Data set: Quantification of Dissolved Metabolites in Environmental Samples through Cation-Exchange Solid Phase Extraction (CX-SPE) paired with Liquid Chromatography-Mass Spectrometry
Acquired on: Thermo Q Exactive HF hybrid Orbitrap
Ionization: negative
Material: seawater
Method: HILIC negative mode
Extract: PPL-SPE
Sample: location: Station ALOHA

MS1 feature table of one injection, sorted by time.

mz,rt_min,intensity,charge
95.060,8.67,7.1e4,-
176.817,8.67,5.5e4,-
163.051,8.67,4.4e4,-
137.071,8.67,4.2e4,-
162.960,8.70,7.4e4,-
313.932,8.70,6.9e4,-
139.975,8.70,4.1e4,-
405.189,8.72,5.1e4,-
116.034,8.72,4.7e4,-
166.014,8.72,4.1e4,-
310.903,8.73,6.8e4,-
228.932,8.73,5.0e4,-
395.136,8.73,3.7e4,-
153.039,8.75,1.1e5,-
61.027,8.76,6.6e4,-
134.072,8.79,2.3e5,-
149.046,8.79,2.1e5,-
160.062,8.79,2.0e5,-
122.967,8.79,1.7e5,-
152.046,8.79,1.5e5,-
96.008,8.79,1.3e5,-
194.940,8.79,1.2e5,-
122.054,8.79,8.1e4,-
93.018,8.79,6.2e4,-
204.053,8.79,5.9e4,-
101.035,8.79,5.2e4,-
182.057,8.79,4.4e4,-
137.054,8.79,4.1e4,-
168.077,8.79,4.0e4,-
270.100,8.79,3.9e4,-
156.066,8.79,3.9e4,-
166.957,8.81,7.0e4,-
227.405,8.81,4.8e4,-
560.877,8.81,3.7e4,-
188.939,8.82,6.2e4,-
146.965,8.82,5.8e4,-
94.963,8.82,5.5e4,-
68.024,8.82,4.6e4,-
211.062,8.82,4.4e4,-
94.931,8.82,4.4e4,-
125.071,8.82,4.0e4,-
178.054,8.82,4.0e4,-
61.017,8.84,2.3e5,-
161.083,8.84,1.1e5,-
292.892,8.84,6.1e4,-
174.962,8.84,5.2e4,-
116.034,8.84,4.2e4,-
230.068,8.84,4.2e4,-
211.912,8.84,3.9e4,-
113.060,8.84,3.8e4,-
61.001,8.86,2.5e5,-
78.966,8.86,2.4e5,-
174.954,8.86,1.9e5,-
155.946,8.87,1.4e5,-
61.017,8.87,1.2e5,-
156.944,8.87,8.8e4,-
79.956,8.89,1.8e5,-
194.906,8.89,1.2e5,-
312.012,8.89,6.2e4,-
212.018,8.89,5.0e4,-
69.008,8.90,1.5e5,-
76.987,8.90,1.1e5,-
76.003,8.90,9.2e4,-
115.050,8.90,5.7e4,-
84.044,8.90,4.2e4,-
166.093,8.90,3.8e4,-
136.936,8.92,5.2e4,-
146.024,8.92,5.0e4,-
123.901,8.93,1.4e5,-
105.018,8.93,5.1e4,-
229.063,8.93,4.1e4,-
68.024,8.93,4.1e4,-
135.067,8.95,2.7e5,-
108.019,8.95,2.6e5,-
200.094,8.95,2.1e5,-
160.062,8.95,1.9e5,-
119.024,8.95,1.8e5,-
179.057,8.95,1.7e5,-
178.062,8.95,1.4e5,-
174.067,8.95,1.2e5,-
150.030,8.95,1.2e5,-
94.040,8.95,1.1e5,-
104.024,8.95,1.1e5,-
346.872,8.95,9.9e4,-
192.089,8.95,8.4e4,-
61.027,8.95,6.7e4,-
228.070,8.95,5.5e4,-
227.105,8.95,5.2e4,-
219.088,8.95,5.1e4,-
206.068,8.95,5.0e4,-
126.030,8.95,4.9e4,-
249.090,8.95,4.7e4,-
112.051,8.95,4.7e4,-
112.014,8.95,4.5e4,-
254.883,8.95,4.4e4,-
108.032,8.95,4.2e4,-
93.044,8.96,1.0e5,-
141.030,8.96,4.5e4,-
270.899,8.98,4.0e4,-
180.066,9.00,9.9e4,-
348.870,9.00,6.8e4,-
61.036,9.00,5.6e4,-
148.113,9.00,3.9e4,-
268.902,9.01,9.9e4,-
125.899,9.01,5.4e4,-
95.984,9.01,4.5e4,-
127.076,9.03,1.4e5,-
364.890,9.03,9.8e4,-
366.887,9.03,5.6e4,-
166.022,9.03,4.5e4,-
196.025,9.03,4.0e4,-
287.912,9.04,1.3e5,-
289.909,9.04,6.1e4,-
171.831,9.06,2.4e5,-
261.099,9.06,7.5e4,-
61.027,9.06,5.7e4,-
224.013,9.09,2.3e5,-
155.035,9.09,5.2e4,-
253.085,9.09,4.0e4,-
267.100,9.09,3.8e4,-
181.051,9.09,3.7e4,-
226.010,9.11,8.5e4,-
297.075,9.11,6.6e4,-
173.828,9.12,6.4e4,-
170.833,9.12,4.6e4,-
76.958,9.14,1.1e5,-
315.110,9.14,9.4e4,-
283.120,9.14,5.3e4,-
122.035,9.15,2.5e5,-
336.899,9.15,1.1e5,-
257.104,9.15,8.2e4,-
371.136,9.15,5.8e4,-
76.003,9.15,5.0e4,-
226.073,9.15,4.0e4,-
337.130,9.17,5.9e4,-
339.073,9.17,4.3e4,-
162.030,9.18,4.8e4,-
125.096,9.18,4.8e4,-
164.057,9.18,4.7e4,-
385.152,9.18,3.9e4,-
74.961,9.20,2.2e5,-
61.017,9.20,1.7e5,-
217.108,9.20,4.9e4,-
97.977,9.20,4.6e4,-
417.181,9.22,8.8e4,-
199.098,9.22,7.8e4,-
269.104,9.22,7.3e4,-
311.078,9.22,7.3e4,-
337.094,9.22,5.9e4,-
369.156,9.22,4.6e4,-
409.151,9.22,4.4e4,-
271.119,9.22,4.3e4,-
273.063,9.22,4.1e4,-
239.093,9.22,3.9e4,-
247.083,9.22,3.7e4,-
215.056,9.23,1.3e5,-
325.094,9.23,1.1e5,-
329.089,9.23,8.2e4,-
355.141,9.23,6.7e4,-
313.130,9.23,5.9e4,-
281.104,9.23,4.9e4,-
393.120,9.23,4.9e4,-
295.083,9.23,4.6e4,-
413.146,9.23,3.7e4,-
329.125,9.25,1.5e5,-
241.072,9.25,9.7e4,-
61.027,9.25,5.2e4,-
298.094,9.25,4.2e4,-
249.041,9.27,3.7e4,-
299.114,9.28,1.1e5,-
365.125,9.28,6.7e4,-
310.130,9.28,6.0e4,-
331.105,9.28,3.8e4,-
311.114,9.30,1.3e5,-
367.141,9.30,6.9e4,-
323.115,9.31,5.3e4,-
61.017,9.33,2.2e5,-
301.094,9.33,1.1e5,-
353.125,9.33,1.1e5,-
132.954,9.33,7.8e4,-
411.131,9.33,4.8e4,-
328.169,9.33,4.7e4,-
301.130,9.33,4.6e4,-
289.130,9.33,4.6e4,-
253.072,9.33,4.5e4,-
178.054,9.33,4.0e4,-
61.001,9.34,1.9e5,-
339.109,9.34,1.3e5,-
285.099,9.34,1.2e5,-
327.110,9.34,1.2e5,-
297.099,9.34,1.2e5,-
299.078,9.34,1.1e5,-
341.125,9.34,1.0e5,-
357.120,9.34,7.3e4,-
245.104,9.34,7.1e4,-
436.115,9.34,6.8e4,-
434.118,9.34,6.0e4,-
287.114,9.34,5.7e4,-
409.115,9.34,5.5e4,-
397.151,9.34,5.1e4,-
343.141,9.34,4.8e4,-
267.088,9.34,4.4e4,-
312.110,9.34,4.3e4,-
399.131,9.34,3.9e4,-
357.084,9.34,3.7e4,-
122.035,9.36,2.7e5,-
369.120,9.36,1.2e5,-
212.928,9.36,1.2e5,-
227.023,9.36,1.1e5,-
341.089,9.36,9.0e4,-
351.109,9.36,8.9e4,-
367.104,9.36,8.9e4,-
259.083,9.36,8.8e4,-
269.067,9.36,7.0e4,-
353.089,9.36,6.9e4,-
327.073,9.36,6.1e4,-
211.074,9.36,5.6e4,-
285.062,9.36,5.5e4,-
326.125,9.36,5.1e4,-
381.156,9.36,5.0e4,-
425.147,9.36,4.8e4,-
186.044,9.36,4.2e4,-
319.057,9.36,4.1e4,-
325.105,9.36,3.9e4,-
153.030,9.36,3.9e4,-
157.908,9.37,7.6e4,-
119.946,9.37,5.6e4,-
383.099,9.37,5.0e4,-
225.077,9.37,5.0e4,-
297.062,9.37,4.8e4,-
323.078,9.37,4.5e4,-
207.051,9.37,4.3e4,-
363.972,9.37,3.8e4,-
381.084,9.37,3.7e4,-
211.931,9.39,1.7e5,-
130.956,9.39,1.6e5,-
117.018,9.39,7.7e4,-
273.099,9.39,6.8e4,-
309.099,9.39,5.8e4,-
130.995,9.41,2.5e5,-
128.891,9.41,8.7e4,-
76.987,9.41,4.8e4,-
134.046,9.41,4.1e4,-
132.020,9.41,4.0e4,-
76.003,9.41,3.9e4,-
304.017,9.42,1.5e5,-
195.051,9.42,1.4e5,-
136.862,9.42,1.4e5,-
329.923,9.42,1.3e5,-
283.083,9.42,1.1e5,-
311.913,9.42,1.1e5,-
150.886,9.42,9.4e4,-
69.008,9.42,8.5e4,-
108.901,9.42,8.1e4,-
257.926,9.42,8.0e4,-
198.954,9.42,7.8e4,-
135.894,9.42,7.6e4,-
259.922,9.42,7.4e4,-
395.135,9.42,7.2e4,-
250.050,9.42,6.6e4,-
397.115,9.42,6.2e4,-
172.028,9.42,6.1e4,-
371.100,9.42,5.7e4,-
132.886,9.42,5.1e4,-
395.099,9.42,5.0e4,-
407.136,9.42,4.4e4,-
326.089,9.42,4.2e4,-
369.084,9.42,4.0e4,-
162.030,9.42,3.9e4,-
88.003,9.44,1.4e5,-
313.094,9.44,1.3e5,-
306.014,9.44,1.1e5,-
355.104,9.44,1.1e5,-
155.911,9.44,1.0e5,-
130.888,9.44,1.0e5,-
74.939,9.44,1.0e5,-
343.104,9.44,9.4e4,-
152.883,9.44,8.5e4,-
381.120,9.44,7.5e4,-
276.932,9.44,7.2e4,-
325.130,9.44,6.4e4,-
385.115,9.44,5.5e4,-
315.073,9.44,5.1e4,-
369.157,9.44,4.6e4,-
110.898,9.44,4.4e4,-
303.110,9.44,4.1e4,-
365.089,9.44,3.9e4,-
156.041,9.44,3.8e4,-
136.891,9.45,1.8e5,-
229.072,9.45,1.7e5,-
243.088,9.45,1.6e5,-
112.998,9.45,1.4e5,-
383.136,9.45,8.2e4,-
379.104,9.45,5.3e4,-
121.044,9.45,5.2e4,-
337.105,9.45,3.9e4,-
218.105,9.45,3.9e4,-
231.051,9.45,3.8e4,-
271.083,9.47,1.2e5,-
259.937,9.47,1.1e5,-
112.985,9.47,1.1e5,-
257.067,9.47,9.8e4,-
255.088,9.47,9.2e4,-
270.099,9.47,6.5e4,-
287.078,9.47,6.5e4,-
239.056,9.47,3.9e4,-
184.007,9.49,1.5e5,-
179.057,9.49,1.1e5,-
224.057,9.49,3.8e4,-
122.035,9.50,2.7e5,-
199.805,9.50,2.4e5,-
160.841,9.50,1.4e5,-
162.839,9.50,1.2e5,-
125.899,9.50,5.9e4,-
117.045,9.50,5.5e4,-
180.078,9.50,4.9e4,-
66.009,9.52,2.5e5,-
364.890,9.52,8.8e4,-
94.040,9.52,5.4e4,-
110.071,9.52,4.4e4,-
149.054,9.52,4.1e4,-
366.887,9.52,3.9e4,-
192.089,9.52,3.9e4,-
147.056,9.52,3.9e4,-
159.031,9.53,5.0e4,-
166.014,9.55,3.7e4,-
179.035,9.56,5.9e4,-
94.963,9.56,4.8e4,-
168.058,9.58,8.6e4,-
61.004,9.58,6.3e4,-
78.973,9.58,5.2e4,-
167.053,9.60,1.0e5,-
227.402,9.61,4.0e4,-
157.012,9.63,4.1e4,-
256.087,9.64,1.6e5,-
61.018,9.64,9.2e4,-
242.930,9.64,7.7e4,-
259.014,9.64,6.4e4,-
212.019,9.64,5.3e4,-
244.928,9.66,6.8e4,-
377.143,9.67,1.3e5,-
99.044,9.67,4.5e4,-
250.037,9.69,1.3e5,-
355.100,9.69,5.7e4,-
212.876,9.69,4.7e4,-
169.052,9.69,4.6e4,-
143.034,9.71,7.9e4,-
61.027,9.71,6.2e4,-
251.105,9.72,5.4e4,-
172.071,9.72,4.9e4,-
93.045,9.72,3.8e4,-
122.035,9.74,2.5e5,-
272.019,9.74,1.3e5,-
213.089,9.75,8.2e4,-
135.030,9.75,5.4e4,-
115.050,9.75,4.1e4,-
66.009,9.77,2.7e5,-
114.935,9.77,1.6e5,-
152.046,9.77,1.1e5,-
140.046,9.77,8.6e4,-
153.030,9.77,4.6e4,-
119.035,9.77,4.5e4,-
227.406,9.77,4.4e4,-
149.054,9.77,4.4e4,-
288.059,9.77,3.7e4,-
108.045,9.78,5.5e4,-
152.035,9.80,4.1e4,-
140.986,9.82,4.0e4,-
132.867,9.83,1.1e5,-
61.037,9.83,4.7e4,-
212.132,9.86,5.3e4,-
113.023,9.86,5.0e4,-
269.067,9.86,3.7e4,-
146.024,9.88,5.6e4,-
158.054,9.88,4.4e4,-
170.046,9.88,3.7e4,-
61.017,9.89,1.3e5,-
215.033,9.89,5.4e4,-
219.088,9.89,4.8e4,-
223.074,9.89,4.6e4,-
137.046,9.89,4.5e4,-
61.010,9.89,4.3e4,-
367.141,9.89,4.0e4,-
61.017,9.91,2.1e5,-
94.963,9.93,5.0e4,-
118.050,9.94,4.5e4,-
125.071,9.96,4.0e4,-
154.087,9.97,3.7e4,-
94.029,9.99,1.2e5,-
204.089,9.99,9.0e4,-
227.057,9.99,8.6e4,-
181.051,9.99,4.6e4,-
160.070,9.99,4.0e4,-
117.020,9.99,4.0e4,-
137.071,9.99,4.0e4,-
341.089,9.99,3.9e4,-
122.035,10.00,2.6e5,-
90.009,10.00,2.2e5,-
76.003,10.00,6.2e4,-
128.034,10.00,5.4e4,-
